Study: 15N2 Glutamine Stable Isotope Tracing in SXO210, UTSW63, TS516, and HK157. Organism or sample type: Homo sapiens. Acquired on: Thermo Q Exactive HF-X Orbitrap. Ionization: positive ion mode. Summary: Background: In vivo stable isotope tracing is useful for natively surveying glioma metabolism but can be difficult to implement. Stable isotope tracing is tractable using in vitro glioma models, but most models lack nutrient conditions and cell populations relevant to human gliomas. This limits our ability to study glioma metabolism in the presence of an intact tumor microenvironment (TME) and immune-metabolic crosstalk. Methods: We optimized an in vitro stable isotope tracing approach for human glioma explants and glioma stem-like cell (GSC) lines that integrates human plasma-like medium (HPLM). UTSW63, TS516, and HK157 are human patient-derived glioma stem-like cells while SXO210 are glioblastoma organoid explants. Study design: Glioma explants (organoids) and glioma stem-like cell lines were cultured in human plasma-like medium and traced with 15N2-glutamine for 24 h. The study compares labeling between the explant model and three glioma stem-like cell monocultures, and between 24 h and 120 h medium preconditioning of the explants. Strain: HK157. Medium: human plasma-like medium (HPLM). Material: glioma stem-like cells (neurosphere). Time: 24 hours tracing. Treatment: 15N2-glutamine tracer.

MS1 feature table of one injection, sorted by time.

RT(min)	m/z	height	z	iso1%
13.49	300.859	3.2e4	-	-
13.49	204.097	2.8e4	-	-
13.49	449.112	2.7e4	-	-
13.49	356.891	2.4e4	-	-
13.51	431.083	1.2e5	-	-
13.51	97.064	2.1e4	-	-
13.53	136.021	9.8e4	-	-
13.53	367.910	9.4e4	-	-
13.53	256.983	7.3e4	-	-
13.53	300.961	2.7e4	-	-
13.53	395.943	2.4e4	-	-
13.55	470.788	4.9e4	-	-
13.55	690.793	4.2e4	-	-
13.55	412.887	3.6e4	-	-
13.55	454.856	3.4e4	-	-
13.55	456.810	2.8e4	-	-
13.55	116.107	2.5e4	-	-
13.57	130.097	1.5e5	-	-
13.57	158.092	1.2e5	-	-
13.57	409.920	1.0e5	-	-
13.57	355.069	1.0e5	-	-
13.57	119.081	7.0e4	-	-
13.57	122.106	6.8e4	-	-
13.57	237.115	5.3e4	-	-
13.57	147.076	2.5e4	-	-
13.57	136.112	2.2e4	-	-
13.59	239.026	1.0e5	-	-
13.59	310.200	4.9e4	-	-
13.59	477.871	4.4e4	-	-
13.59	112.075	3.9e4	-	-
13.59	228.231	3.8e4	-	-
13.59	494.848	3.4e4	-	-
13.59	109.101	3.4e4	-	-
13.59	82.945	2.8e4	-	-
13.59	142.086	2.3e4	-	-
13.61	176.115	1.4e5	-	-
13.61	175.075	1.2e5	-	-
13.61	122.056	6.5e4	-	-
13.61	335.014	4.7e4	-	-
13.61	262.887	4.0e4	-	-
13.61	168.945	3.8e4	-	-
13.61	160.096	3.8e4	-	-
13.61	511.855	3.4e4	-	-
13.61	359.943	3.3e4	-	-
13.61	129.102	3.2e4	-	-
13.61	240.093	2.9e4	-	-
13.61	114.102	2.7e4	-	-
13.61	828.711	2.7e4	-	-
13.61	139.988	2.6e4	-	-
13.63	298.943	3.3e5	-	-
13.63	222.083	6.4e4	-	-
13.63	536.858	4.4e4	-	-
13.63	164.091	4.1e4	-	-
13.63	222.984	3.6e4	-	-
13.63	195.122	3.6e4	-	-
13.63	826.713	3.2e4	-	-
13.63	281.050	3.0e4	-	-
13.63	454.867	2.9e4	-	-
13.63	355.943	2.2e4	-	-
13.65	447.114	2.5e5	-	-
13.65	175.114	1.3e5	-	-
13.65	352.920	1.1e5	-	-
13.65	572.826	6.5e4	-	-
13.65	153.063	5.5e4	-	-
13.65	118.068	4.2e4	-	-
13.65	224.062	4.1e4	-	-
13.65	180.903	3.6e4	-	-
13.65	300.940	3.0e4	-	-
13.65	448.834	2.9e4	-	-
13.65	85.076	2.9e4	-	-
13.65	370.121	2.8e4	-	-
13.65	208.934	2.5e4	-	-
13.65	157.097	2.3e4	-	-
13.65	393.907	2.3e4	-	-
13.65	224.908	2.2e4	-	-
13.65	127.086	2.1e4	-	-
13.67	257.932	1.1e5	-	-
13.67	470.850	5.9e4	-	-
13.67	372.099	5.2e4	-	-
13.67	365.206	4.4e4	-	-
13.67	383.216	3.4e4	-	-
13.67	455.813	3.2e4	-	-
13.67	185.986	3.1e4	-	-
13.67	105.042	2.5e4	-	-
13.67	148.060	2.4e4	-	-
13.67	120.023	2.4e4	-	-
13.67	138.135	2.3e4	-	-
13.69	391.910	1.3e5	-	-
13.69	312.899	6.3e4	-	-
13.69	220.966	5.6e4	-	-
13.69	223.000	2.6e4	-	-
13.71	402.178	1.6e5	-	-
13.71	706.767	5.5e4	-	-
13.71	652.839	4.0e4	-	-
13.71	419.314	3.5e4	-	-
13.71	542.813	3.2e4	-	-
13.71	786.781	2.3e4	-	-
13.71	115.086	2.1e4	-	-
13.73	75.056	6.5e4	-	-
13.73	187.126	4.9e4	-	-
13.73	418.891	4.1e4	-	-
13.73	138.057	3.3e4	-	-
13.73	186.081	3.3e4	-	-
13.73	337.941	2.8e4	-	-
13.73	420.831	2.1e4	-	-
13.73	129.102	2.1e4	-	-
13.74	468.853	2.4e5	-	-
13.74	416.912	3.3e4	-	-
13.74	151.096	3.2e4	-	-
13.74	156.990	2.4e4	-	-
13.76	338.907	3.6e4	-	-
13.76	392.811	3.1e4	-	-
13.76	108.044	2.6e4	-	-
13.76	480.851	2.5e4	-	-
13.76	511.855	2.4e4	-	-
13.76	175.108	2.2e4	-	-
13.76	121.101	2.1e4	-	-
13.78	335.944	2.1e5	-	-
13.78	281.966	1.5e5	-	-
13.78	139.111	4.2e4	-	-
13.78	150.026	4.0e4	-	-
13.78	526.811	3.7e4	-	-
13.78	317.004	3.2e4	-	-
13.78	156.113	2.3e4	-	-
13.80	373.097	5.0e4	-	-
13.80	510.837	3.4e4	-	-
13.80	294.876	2.4e4	-	-
13.82	322.909	6.6e4	-	-
13.82	186.029	4.5e4	-	-
13.82	403.178	4.4e4	-	-
13.82	83.061	4.2e4	-	-
13.82	297.081	4.2e4	-	-
13.82	237.993	3.1e4	-	-
13.82	274.943	3.1e4	-	-
13.82	510.821	2.9e4	-	-
13.82	112.112	2.7e4	-	-
13.82	421.907	2.5e4	-	-
13.82	132.084	2.5e4	-	-
13.84	95.060	2.8e5	-	-
13.84	136.061	1.9e5	-	-
13.84	91.054	1.9e5	-	-
13.84	430.087	1.8e5	-	-
13.84	81.070	1.8e5	-	-
13.84	280.982	1.4e5	-	-
13.84	225.042	1.1e5	-	-
13.84	375.902	6.7e4	-	-
13.84	552.832	5.7e4	-	-
13.84	233.967	4.5e4	-	-
13.84	180.044	4.5e4	-	-
13.84	394.946	4.5e4	-	-
13.84	194.102	4.3e4	-	-
13.84	394.874	3.8e4	-	-
13.84	124.085	2.9e4	-	-
13.84	460.820	2.5e4	-	-
13.84	273.959	2.3e4	-	-
13.84	73.076	2.1e4	-	-
13.86	264.010	1.2e5	-	-
13.86	454.813	1.1e5	-	-
13.86	315.969	9.8e4	-	-
13.86	188.091	6.0e4	-	-
13.86	262.977	5.8e4	-	-
13.86	149.044	5.2e4	-	-
13.86	360.863	4.9e4	-	-
13.86	412.887	3.9e4	-	-
13.86	786.781	3.1e4	-	-
13.86	454.867	2.4e4	-	-
13.86	268.131	2.2e4	-	-
13.88	298.993	1.2e5	-	-
13.88	118.110	2.5e4	-	-
13.90	810.740	4.7e4	-	-
13.90	334.910	3.7e4	-	-
13.92	496.866	7.5e4	-	-
13.92	185.050	5.6e4	-	-
13.92	158.922	3.3e4	-	-
13.92	312.943	2.9e4	-	-
13.92	300.861	2.2e4	-	-
13.94	311.943	1.3e5	-	-
13.94	138.058	1.3e5	-	-
13.94	122.083	8.1e4	-	-
13.94	90.074	5.9e4	-	-
13.94	168.945	2.7e4	-	-
13.94	707.765	2.2e4	1	71
13.94	188.038	2.2e4	-	-
13.94	355.943	2.1e4	-	-
13.96	357.980	6.7e4	-	-
13.96	281.037	3.9e4	-	-
13.96	299.060	3.4e4	-	-
13.96	356.891	3.2e4	-	-
13.96	80.954	2.3e4	-	-
13.96	116.107	2.3e4	-	-
13.96	300.961	2.1e4	-	-
13.98	132.101	8.1e4	-	-
13.98	130.061	3.7e4	-	-
13.98	96.927	2.7e4	-	-
13.98	141.065	2.7e4	-	-
14.00	120.047	8.4e4	-	-
14.00	183.061	7.3e4	-	-
14.00	170.096	5.8e4	-	-
14.00	388.991	4.7e4	-	-
14.00	296.102	4.0e4	-	-
